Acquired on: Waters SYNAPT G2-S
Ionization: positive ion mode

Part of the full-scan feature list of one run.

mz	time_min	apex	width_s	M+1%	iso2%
54.690	28.08	5.5e2	11	-	-
57.121	28.08	5.1e2	5	-	-
54.449	28.09	1.0e3	8	-	-
54.492	28.09	9.8e2	7	-	-
54.562	28.09	7.8e2	10	-	-
54.486	28.09	7.4e2	6	-	-
54.527	28.09	6.6e2	10	-	-
54.679	28.09	5.9e2	10	-	-
54.470	28.09	5.1e2	12	-	-
54.656	28.09	4.8e2	10	-	-
329.978	28.09	4.3e2	22	-	-
54.555	28.12	1.0e3	10	-	-
54.462	28.12	1.0e3	6	-	-
54.548	28.12	1.0e3	12	-	-
54.474	28.12	1.0e3	6	-	-
435.147	28.12	9.9e2	20	-	-
54.676	28.12	9.8e2	9	-	-
54.647	28.12	9.5e2	7	-	-
54.683	28.12	9.5e2	10	-	-
1195.202	28.12	9.3e2	10	-	-
54.443	28.12	9.2e2	7	-	-
54.661	28.12	9.0e2	8	-	-
510.379	28.12	8.8e2	11	-	-
54.410	28.12	8.4e2	10	-	-
507.368	28.12	7.7e2	12	-	-
54.558	28.12	7.6e2	7	-	-
54.751	28.12	7.2e2	6	-	-
54.608	28.12	7.1e2	7	-	-
54.723	28.12	7.1e2	7	-	-
549.317	28.12	6.9e2	10	-	-
54.482	28.12	6.8e2	10	-	-
54.714	28.12	6.7e2	11	-	-
54.694	28.12	6.7e2	7	-	-
54.415	28.12	6.7e2	12	-	-
54.706	28.12	6.5e2	8	-	-
54.638	28.12	6.5e2	10	-	-
54.570	28.12	6.4e2	10	-	-
54.420	28.12	6.2e2	6	-	-
1029.443	28.12	6.0e2	9	-	-
1198.186	28.12	5.7e2	10	-	-
55.416	28.12	5.0e2	8	-	-
55.468	28.12	4.9e2	8	-	-
54.430	28.12	4.8e2	10	-	-
371.100	28.12	4.8e2	7	-	-
54.401	28.12	4.8e2	10	-	-
55.495	28.12	4.7e2	6	-	-
1193.860	28.12	4.2e2	7	-	-
531.370	28.15	9.7e2	13	-	-
54.592	28.15	9.2e2	11	-	-
54.465	28.15	7.1e2	8	-	-
54.665	28.15	6.6e2	12	-	-
987.406	28.15	5.1e2	10	-	-
1139.649	28.18	6.8e2	4	-	-
928.451	28.19	9.8e2	37	31	-
62.371	28.19	7.5e2	2	-	-
62.253	28.19	7.0e2	8	-	-
54.600	28.19	6.7e2	11	-	-
430.389	28.19	6.7e2	8	-	-
62.327	28.19	5.8e2	4	-	-
953.373	28.19	5.2e2	12	-	-
54.687	28.19	4.9e2	12	-	-
62.312	28.19	4.9e2	4	-	-
62.248	28.19	4.8e2	5	-	-
62.203	28.19	4.5e2	4	-	-
62.207	28.19	4.5e2	4	-	-
54.536	28.19	9.1e2	4	-	-
54.544	28.19	7.2e2	4	-	-
62.334	28.19	7.1e2	2	-	-
532.370	28.19	5.9e2	12	-	-
269.302	28.19	5.5e2	11	-	-
62.272	28.19	5.1e2	4	-	-
286.988	28.19	4.9e2	17	-	-
486.504	28.19	4.7e2	17	-	-
62.322	28.19	4.2e2	5	-	-
613.230	28.21	1.0e3	7	-	-
531.363	28.21	9.6e2	5	-	-
1102.296	28.21	9.0e2	5	-	-
494.355	28.21	8.6e2	3	-	-
345.972	28.21	7.9e2	18	-	-
1103.096	28.21	7.7e2	5	-	-
1102.492	28.21	7.6e2	4	-	-
268.977	28.21	5.5e2	18	-	-
313.331	28.21	5.4e2	5	-	-
493.409	28.21	5.3e2	6	-	-
755.324	28.21	4.2e2	11	-	-
62.257	28.22	5.3e2	4	-	-
62.429	28.22	4.2e2	4	-	-
893.396	28.24	4.8e2	10	-	-
449.383	28.25	7.3e2	6	-	-
1049.374	28.25	7.2e2	6	-	-
892.424	28.25	6.8e2	4	-	-
732.365	28.25	4.5e2	4	-	-
593.240	28.25	4.3e2	11	-	-
753.330	28.26	7.9e2	2	-	-
889.229	28.26	7.3e2	31	-	-
968.494	28.26	4.8e2	4	-	-
771.298	28.27	9.7e2	19	-	-
892.399	28.27	8.9e2	6	-	-
951.378	28.27	7.7e2	18	92	-
466.409	28.27	7.5e2	4	-	-
1028.459	28.27	4.3e2	7	-	-
58.365	28.27	8.0e2	2	-	-
269.015	28.27	4.2e2	5	-	-
824.353	28.27	4.2e2	5	-	-
363.371	28.27	4.2e2	3	-	-
375.180	28.28	7.3e2	36	-	-
58.303	28.28	4.4e2	2	-	-
1028.444	28.28	1.0e3	26	-	-
405.357	28.28	7.6e2	5	-	-
890.239	28.28	5.6e2	22	-	-
832.267	28.29	9.6e2	11	74	-
58.488	28.29	5.6e2	10	-	-
59.391	28.29	5.4e2	8	-	-
1050.384	28.29	5.3e2	9	-	-
947.281	28.29	4.3e2	11	-	-
58.473	28.30	8.0e2	10	-	-
67.622	28.30	4.2e2	6	-	-
58.408	28.31	1.0e3	8	-	-
58.327	28.31	9.6e2	6	-	-
58.354	28.31	8.4e2	9	-	-
613.226	28.31	8.4e2	9	-	-
1119.703	28.31	8.3e2	5	-	-
58.456	28.31	6.9e2	9	-	-
58.467	28.31	6.8e2	7	-	-
58.272	28.31	6.8e2	11	-	-
58.527	28.31	6.5e2	9	-	-
878.379	28.31	6.3e2	5	-	-
67.555	28.31	5.8e2	6	-	-
58.558	28.31	5.7e2	5	-	-
1120.299	28.31	5.5e2	7	-	-
59.295	28.31	5.5e2	9	-	-
1068.323	28.31	4.9e2	10	-	-
58.215	28.31	4.8e2	10	-	-
1070.317	28.31	4.8e2	6	-	-
67.571	28.31	4.5e2	6	-	-
59.382	28.31	4.2e2	8	-	-
58.370	28.31	1.0e3	7	-	-
58.429	28.31	9.7e2	6	-	-
58.405	28.31	8.6e2	5	-	-
58.346	28.31	8.1e2	9	-	-
58.485	28.31	7.6e2	5	-	-
59.346	28.31	7.2e2	3	-	-
58.511	28.31	7.1e2	8	-	-
58.416	28.31	6.9e2	10	-	-
58.494	28.31	6.7e2	10	-	-
58.521	28.31	6.3e2	4	-	-
59.372	28.31	6.3e2	6	-	-
67.685	28.31	5.9e2	5	-	-
301.004	28.31	5.7e2	9	-	-
58.260	28.31	4.9e2	10	-	-
948.381	28.31	4.7e2	36	-	-
59.303	28.31	4.6e2	2	-	-
1119.499	28.31	4.5e2	7	-	-
67.644	28.31	4.4e2	7	-	-
58.575	28.31	4.3e2	8	-	-
58.313	28.32	1.0e3	9	-	-
58.394	28.32	9.8e2	8	-	-
58.276	28.32	9.0e2	5	-	-
58.250	28.32	8.2e2	7	-	-
58.538	28.32	7.5e2	8	-	-
58.433	28.32	5.8e2	11	-	-
671.426	28.32	4.4e2	8	-	-
58.547	28.32	4.3e2	7	-	-
58.322	28.32	4.2e2	9	-	-
58.452	28.37	9.5e2	7	-	-
58.440	28.37	9.3e2	9	-	-
58.264	28.37	9.1e2	9	-	-
58.425	28.37	8.5e2	9	-	-
58.373	28.37	7.0e2	10	-	-
58.480	28.37	7.0e2	9	-	-
58.497	28.37	6.3e2	10	-	-
58.206	28.37	5.0e2	9	-	-
58.566	28.37	4.6e2	8	-	-
771.311	28.37	4.4e2	7	-	-
58.332	28.37	1.0e3	6	-	-
58.413	28.37	9.9e2	8	-	-
58.420	28.37	9.9e2	8	-	-
58.267	28.37	9.6e2	7	-	-
886.311	28.37	8.2e2	49	-	-
887.314	28.37	8.1e2	26	-	-
58.255	28.37	7.2e2	6	-	-
58.436	28.37	7.1e2	11	-	-
58.247	28.37	7.0e2	8	-	-
58.244	28.37	6.9e2	8	-	-
58.505	28.37	6.7e2	7	-	-
59.300	28.37	6.5e2	5	-	-
58.309	28.37	6.3e2	8	-	-
953.384	28.37	5.9e2	25	-	-
762.390	28.37	5.5e2	7	-	-
59.341	28.37	5.0e2	8	-	-
58.590	28.37	5.0e2	7	-	-
59.330	28.37	4.9e2	9	-	-
58.210	28.37	4.7e2	10	-	-
59.284	28.37	4.7e2	10	-	-
58.570	28.37	4.6e2	8	-	-
59.236	28.37	4.6e2	6	-	-
58.535	28.37	4.6e2	9	-	-
58.580	28.37	4.3e2	8	-	-
59.279	28.37	4.2e2	9	-	-
58.517	28.39	6.4e2	8	-	-
792.403	28.39	6.3e2	8	-	-
1069.325	28.39	6.2e2	9	-	-
59.287	28.39	5.7e2	8	-	-
1039.035	28.39	4.6e2	7	-	-
593.239	28.39	4.6e2	8	-	-
947.380	28.42	7.4e2	7	-	-
433.330	28.42	7.7e2	19	-	-
595.217	28.42	4.7e2	11	-	-
1152.370	28.42	4.6e2	3	-	-
1137.501	28.44	7.5e2	3	-	-
315.053	28.44	7.1e2	32	-	-
815.291	28.44	6.5e2	8	-	-
832.256	28.44	5.2e2	5	-	-
776.294	28.44	5.0e2	11	-	-
1137.891	28.44	4.9e2	2	-	-
964.739	28.45	8.8e2	13	-	-
1136.708	28.45	8.0e2	4	-	-
359.171	28.45	5.5e2	21	-	-
73.253	28.45	5.4e2	4	-	-
73.170	28.46	8.2e2	2	-	-
73.179	28.46	8.0e2	2	-	-
1137.516	28.46	7.9e2	5	-	-
1029.443	28.46	7.6e2	16	57	-
73.190	28.46	5.3e2	3	-	-
1141.298	28.46	5.2e2	2	-	-
1070.313	28.46	4.6e2	17	-	-
912.332	28.47	6.1e2	31	-	-
549.315	28.47	5.8e2	19	49	-
823.352	28.48	6.9e2	2	-	-
73.105	28.48	6.5e2	3	-	-
73.121	28.48	4.9e2	3	-	-
73.129	28.48	4.7e2	3	-	-
73.165	28.48	4.6e2	5	-	-
73.248	28.48	4.5e2	3	-	-
1137.310	28.48	9.8e2	8	-	-
790.325	28.48	7.6e2	12	-	-
73.315	28.48	6.1e2	4	-	-
1007.348	28.48	5.7e2	12	-	-
73.306	28.48	5.6e2	4	-	-
533.343	28.48	5.3e2	42	-	-
880.381	28.48	4.8e2	10	47	-
73.174	28.48	4.8e2	4	-	-
867.371	28.48	4.7e2	8	-	-
73.068	28.48	4.6e2	4	-	-
73.330	28.48	4.6e2	5	-	-
282.993	28.48	4.4e2	9	-	-
1048.402	28.48	7.8e2	3	79	-
890.231	28.48	6.5e2	10	73	-
1137.096	28.48	5.0e2	3	-	-
889.237	28.49	6.7e2	4	-	-
763.385	28.49	5.5e2	10	-	-
751.233	28.49	4.2e2	6	-	-
511.363	28.51	8.5e2	9	-	-
486.503	28.51	4.8e2	13	-	-
791.326	28.52	5.7e2	22	66	-
62.422	28.52	4.7e2	8	-	-
63.322	28.52	4.3e2	3	-	-
62.299	28.53	9.5e2	9	-	-
62.325	28.53	9.3e2	7	-	-
62.440	28.53	8.9e2	8	-	-
62.268	28.53	8.6e2	3	-	-
1067.311	28.53	7.2e2	20	57	90
62.381	28.53	6.9e2	8	-	-
887.321	28.53	6.7e2	9	-	-
62.155	28.53	6.4e2	6	-	-
63.212	28.53	5.4e2	6	-	-
983.670	28.53	5.4e2	6	82	-
62.346	28.53	4.9e2	11	-	-
946.277	28.53	4.7e2	9	-	-
63.315	28.53	4.2e2	6	-	-
62.337	28.53	9.8e2	9	-	-
62.330	28.53	9.5e2	9	-	-
62.176	28.53	8.7e2	8	-	-
750.369	28.53	8.5e2	54	-	-
62.417	28.53	7.4e2	6	-	-
62.408	28.53	7.3e2	1	-	-
62.253	28.53	7.3e2	8	-	-
62.148	28.53	7.1e2	3	-	-
983.660	28.53	6.6e2	12	-	-
812.336	28.53	6.3e2	40	-	-
63.276	28.53	6.1e2	6	-	-
754.325	28.53	5.4e2	38	-	-
62.188	28.53	4.9e2	10	-	-
63.216	28.53	4.6e2	7	-	-
62.139	28.53	4.2e2	3	-	-
62.128	28.53	4.2e2	6	-	-
62.180	28.54	1.0e3	6	-	-
62.192	28.54	1.0e3	3	-	-
62.318	28.54	9.9e2	5	-	-
62.400	28.54	9.6e2	6	-	-
62.220	28.54	9.4e2	6	-	-
1028.450	28.54	9.4e2	9	-	-
62.377	28.54	9.1e2	6	-	-
62.351	28.54	9.0e2	8	-	-
62.197	28.54	8.7e2	4	-	-
62.342	28.54	8.7e2	10	-	-
62.216	28.54	8.5e2	9	-	-
62.288	28.54	8.5e2	8	-	-
62.431	28.54	8.3e2	6	-	-
62.171	28.54	8.3e2	9	-	-
62.314	28.54	8.2e2	4	-	-
62.163	28.54	8.1e2	6	-	-
314.284	28.54	8.1e2	5	-	-
62.279	28.54	7.0e2	8	-	-
62.359	28.54	6.8e2	8	-	-
62.458	28.54	5.9e2	6	-	-
1009.347	28.54	5.8e2	8	-	-
62.184	28.54	5.6e2	8	-	-
62.532	28.54	5.4e2	6	-	-
62.467	28.54	4.5e2	6	-	-
1091.413	28.54	4.4e2	29	-	-
62.449	28.54	9.8e2	8	-	-
531.406	28.54	9.7e2	22	-	-
62.355	28.54	9.6e2	6	-	-
62.363	28.54	9.5e2	9	-	-
62.389	28.54	9.4e2	7	-	-
62.234	28.54	8.7e2	8	-	-
62.134	28.54	8.5e2	6	-	-
62.291	28.54	7.4e2	8	-	-
62.435	28.54	7.2e2	7	-	-
62.212	28.54	7.1e2	6	-	-
62.152	28.54	6.9e2	8	-	-
62.167	28.54	6.7e2	7	-	-
225.006	28.54	6.3e2	8	-	-
62.496	28.54	6.3e2	9	-	-
294.009	28.54	6.1e2	12	-	-
387.326	28.54	6.0e2	6	-	-
814.300	28.54	5.6e2	4	-	-
62.117	28.54	5.2e2	8	-	-
63.269	28.54	4.9e2	8	-	-
894.417	28.54	4.8e2	26	-	-
62.109	28.54	4.7e2	6	-	-
62.124	28.54	4.6e2	7	-	-
415.037	28.54	4.5e2	13	-	-
537.394	28.54	4.4e2	37	-	-
62.480	28.54	4.2e2	8	-	-
62.487	28.54	4.2e2	9	-	-
62.230	28.59	8.1e2	7	-	-
62.524	28.59	6.2e2	7	-	-
63.186	28.59	6.0e2	7	-	-
851.283	28.59	4.5e2	16	-	-
78.966	28.59	4.3e2	6	-	-
62.310	28.61	1.0e3	9	-	-
1154.519	28.61	1.0e3	7	-	-
62.208	28.61	9.9e2	7	-	-
1154.717	28.61	6.8e2	6	-	-
516.416	28.61	6.2e2	10	-	-
1153.919	28.61	5.2e2	8	-	-
1051.331	28.61	4.7e2	6	-	-
873.254	28.61	4.6e2	7	-	-
62.283	28.62	1.0e3	8	-	-
62.369	28.62	1.0e3	7	-	-
62.226	28.62	8.7e2	10	-	-
1029.444	28.62	7.4e2	21	-	-
818.408	28.62	7.2e2	7	-	-
62.237	28.62	7.2e2	6	-	-
62.159	28.62	6.4e2	7	-	-
1163.941	28.62	5.7e2	9	-	-
62.477	28.62	5.6e2	7	-	-
62.444	28.62	5.2e2	6	-	-
1164.241	28.62	4.6e2	4	-	-
892.400	28.63	6.9e2	13	-	-
327.252	28.63	5.1e2	15	-	-
1164.662	28.64	7.5e2	7	-	-
1164.372	28.64	5.7e2	4	-	-
1067.322	28.64	4.4e2	4	-	-
62.392	28.64	7.6e2	8	-	-
1008.348	28.64	6.5e2	29	-	-
851.273	28.64	5.4e2	4	-	-
62.333	28.64	4.4e2	12	-	-
488.393	28.64	4.3e2	15	-	-
1068.313	28.64	8.8e2	6	-	-
1027.426	28.64	6.7e2	5	-	-
772.301	28.65	5.6e2	25	-	-
1049.393	28.66	7.8e2	3	-	-
1176.101	28.70	4.4e2	5	-	-
1171.126	28.70	1.0e3	3	110	-
1171.736	28.70	7.6e2	4	-	-
84.862	28.70	6.5e2	3	-	-
84.951	28.70	5.4e2	3	-	-
879.379	28.70	5.1e2	37	-	-
891.232	28.70	4.9e2	4	-	-
1170.925	28.70	4.7e2	4	-	-
84.801	28.70	4.3e2	3	-	-
66.233	28.71	8.7e2	2	-	-
84.793	28.71	6.6e2	3	-	-
66.165	28.71	5.2e2	3	-	-
84.750	28.71	4.8e2	4	-	-
1175.710	28.72	5.6e2	4	-	-
66.207	28.72	5.2e2	11	-	-
84.816	28.72	4.9e2	4	-	-
297.045	28.72	4.3e2	3	-	-
833.277	28.72	4.2e2	13	-	-
281.051	28.73	6.7e2	22	-	-
66.293	28.73	6.6e2	10	-	-
891.258	28.73	5.5e2	25	-	-
912.335	28.73	5.3e2	9	-	-
66.495	28.73	5.2e2	5	-	-
84.725	28.73	5.0e2	4	-	-
1105.526	28.73	4.6e2	5	-	-
